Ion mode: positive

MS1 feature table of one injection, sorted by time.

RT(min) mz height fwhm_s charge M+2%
14.78 606.547 1.6e1 4 - -
14.79 354.318 2.0e1 6 - -
14.79 636.581 1.7e1 3 - -
14.79 574.498 1.6e1 7 - -
14.79 431.198 1.4e1 4 - -
14.80 243.882 5.3e1 8 - -
14.80 851.453 1.9e1 3 - -
14.80 715.167 1.6e1 7 - -
14.80 518.446 1.6e1 4 - -
14.81 454.203 3.6e1 4 2 -
14.81 590.535 1.7e1 3 - -
14.82 580.552 2.4e1 7 - -
14.82 576.513 2.3e1 7 - -
14.82 554.529 2.1e1 12 - -
14.82 564.518 2.0e1 4 - -
14.82 337.261 1.8e1 4 - -
14.82 542.179 2.3e1 9 - -
14.82 620.556 1.5e1 5 - -
14.82 519.445 1.2e1 4 - -
14.83 145.961 2.9e1 3 - -
14.84 223.987 4.3e1 6 - -
14.84 485.264 4.1e1 8 - -
14.84 508.459 2.9e1 2 - -
14.84 520.460 2.7e1 10 - -
14.84 492.437 1.8e1 6 - -
14.85 154.976 1.5e1 6 - -
14.86 142.991 3.4e1 7 - -
14.86 524.487 2.7e1 6 - -
14.86 165.989 2.4e1 5 - -
14.86 468.422 1.6e1 8 - -
14.86 646.573 1.3e1 4 - -
14.87 540.183 2.3e1 6 - -
14.87 632.563 2.0e1 8 - -
14.87 618.566 1.8e1 3 - -
14.87 539.164 6.8e1 14 - -
14.88 100.017 3.2e1 9 - -
14.88 536.485 3.1e1 9 - -
14.88 482.447 2.7e1 11 - -
14.88 117.970 1.8e1 3 - -
14.88 538.173 1.7e1 6 - -
14.89 604.547 2.4e1 3 - -
14.89 506.235 2.2e1 5 - -
14.90 508.449 2.8e1 4 - -
14.90 582.200 1.7e1 6 - -
14.90 686.447 1.3e1 5 - -
14.91 145.954 3.4e1 3 - -
14.91 520.454 2.9e1 5 - -
14.92 314.271 3.6e1 7 - -
14.92 241.885 3.4e1 4 - -
14.92 144.987 3.3e1 5 - -
14.92 620.577 2.1e1 7 - -
14.93 186.978 6.4e1 9 - -
14.93 313.891 2.7e1 7 - -
14.93 590.537 2.1e1 4 - -
14.93 506.207 1.5e1 5 - -
14.93 304.962 1.5e1 4 - -
14.93 620.568 3.1e1 3 - -
14.93 506.442 2.8e1 14 - -
14.93 662.613 1.5e1 3 - -
14.93 672.596 1.4e1 8 - -
14.94 141.960 5.5e1 5 - -
14.94 562.505 2.6e1 7 - -
14.94 572.479 1.9e1 5 - -
14.94 354.917 1.3e1 5 - -
14.96 144.983 3.4e1 9 - -
14.96 158.972 2.8e1 7 - -
14.96 602.528 2.2e1 4 - -
14.97 538.492 2.4e1 9 - -
14.97 457.223 1.9e1 6 - -
14.98 560.484 2.1e1 7 - -
14.98 509.248 1.6e1 4 - -
14.98 103.966 1.3e1 13 - -
14.98 341.149 3.5e1 3 - -
14.98 576.513 3.2e1 2 - -
14.98 270.074 3.0e1 4 - -
14.98 395.349 2.6e1 4 - -
14.98 117.966 2.2e1 4 - -
14.98 554.525 2.1e1 5 - -
14.98 644.575 1.8e1 4 - -
14.98 521.462 1.7e1 5 - -
14.99 829.448 6.3e1 6 - -
14.99 599.371 6.2e1 9 1 -
14.99 615.362 5.4e1 8 - -
14.99 244.880 1.8e1 5 - -
14.99 167.986 1.7e1 7 - -
15.00 505.222 5.7e1 3 - -
15.00 447.222 5.2e1 5 - -
15.00 534.465 3.9e1 8 - -
15.00 512.480 2.8e1 3 - -
15.00 655.347 2.1e1 3 - -
15.00 553.515 1.5e1 6 - -
15.01 510.472 3.2e1 6 - -
15.01 737.425 3.1e1 6 - -
15.01 550.500 3.1e1 7 - -
15.01 580.537 3.0e1 8 - -
15.01 454.389 2.8e1 6 - -
15.01 606.549 2.7e1 6 - -
15.01 658.602 1.4e1 4 - -
15.02 223.987 5.9e1 10 - -
15.02 101.514 4.0e1 6 - -
15.02 618.556 3.0e1 5 1 105
15.02 731.460 2.0e1 5 - -
15.02 824.501 1.7e1 7 - -
15.02 529.219 1.6e1 5 - -
15.03 282.269 6.5e1 10 - -
15.03 142.991 4.2e1 5 - -
15.03 138.986 3.3e1 5 - -
15.03 547.469 1.5e1 3 - -
15.04 520.456 3.9e1 6 - -
15.04 496.456 3.8e1 4 - -
15.04 598.421 3.3e1 4 - -
15.04 975.466 2.5e1 3 - -
15.04 554.525 2.4e1 4 - -
15.04 543.174 2.1e1 2 - -
15.04 354.917 1.3e1 4 - -
15.05 538.506 4.0e1 5 - -
15.05 138.977 3.4e1 5 - -
15.05 185.988 2.1e1 3 - -
15.05 588.511 1.9e1 3 - -
15.05 125.975 1.7e1 11 - -
15.05 595.566 1.4e1 6 - -
15.06 616.536 2.1e1 5 - -
15.06 582.567 2.0e1 4 - -
15.07 145.958 5.9e1 19 - -
15.07 615.374 4.1e1 3 - -
15.07 903.457 1.9e1 2 - -
15.08 713.433 3.8e1 6 - -
15.08 618.569 2.6e1 8 - -
15.08 648.591 2.0e1 4 - -
15.08 658.587 2.0e1 6 - -
15.08 433.223 1.8e1 5 - -
15.09 245.877 3.9e1 9 - -
15.09 594.558 3.6e1 11 - -
15.09 927.161 1.7e1 4 - -
15.09 728.418 1.3e1 4 - -
15.09 186.978 7.9e1 13 - -
15.09 241.880 3.7e1 19 - -
15.09 560.482 3.3e1 7 - -
15.09 975.489 3.3e1 5 - -
15.09 555.406 2.1e1 5 - -
15.09 110.962 1.4e1 4 - -
15.10 548.477 3.8e1 3 - -
15.10 574.484 2.1e1 4 - -
15.10 101.971 1.7e1 6 - -
15.10 124.969 1.3e1 6 - -
15.11 146.979 3.0e1 6 - -
15.11 642.544 2.0e1 7 - -
15.11 523.469 1.8e1 8 - -
15.12 113.970 6.8e1 46 - -
15.12 331.272 2.8e1 3 - -
15.12 549.481 2.5e1 7 - -
15.12 156.992 2.0e1 9 - -
15.12 530.445 1.7e1 7 - -
15.12 556.431 1.6e1 8 - -
15.12 433.210 1.4e1 5 - -
15.13 111.795 1.4e1 4 - -
15.14 606.566 3.4e1 6 - -
15.14 100.965 3.1e1 7 - -
15.15 223.982 5.5e1 11 - -
15.15 284.904 3.7e1 10 - -
15.15 568.542 3.1e1 4 - -
15.15 313.891 3.0e1 5 - -
15.15 256.907 2.1e1 3 - -
15.15 115.969 5.7e1 7 - -
15.15 142.995 4.9e1 6 - -
15.15 594.564 3.3e1 5 - -
15.15 484.460 2.6e1 2 - -
15.16 524.485 4.0e1 14 - -
15.16 381.185 2.2e1 4 - -
15.16 508.244 1.9e1 3 - -
15.16 630.557 1.9e1 7 - -
15.16 109.523 1.3e1 10 - -
15.17 520.465 3.1e1 9 - -
15.17 113.522 2.2e1 15 - -
15.17 468.420 2.1e1 6 - -
15.17 589.512 2.0e1 5 - -
15.17 102.511 1.7e1 9 - -
15.17 928.171 1.5e1 8 - -
15.18 223.985 6.2e1 17 1 -
15.18 562.504 3.5e1 5 - -
15.18 678.426 2.1e1 4 - -
15.18 516.331 1.8e1 4 - -
15.18 185.986 1.6e1 4 - -
15.19 494.433 3.5e1 7 - -
15.19 117.967 2.9e1 18 - -
15.19 646.599 2.6e1 7 - -
15.19 167.989 2.3e1 24 - -
15.19 799.467 2.1e1 4 - -
15.19 636.380 1.7e1 3 - -
15.19 128.959 1.3e1 5 - -
15.20 145.961 6.0e1 6 - -
15.20 550.501 4.5e1 7 - -
15.20 526.501 3.8e1 9 - -
15.20 101.015 3.4e1 47 - -
15.20 602.520 2.3e1 5 - -
15.20 515.323 5.9e1 10 - -
15.20 241.881 4.3e1 11 - -
15.20 512.491 3.0e1 6 - -
15.20 871.437 3.0e1 3 - -
15.20 800.478 1.8e1 6 - -
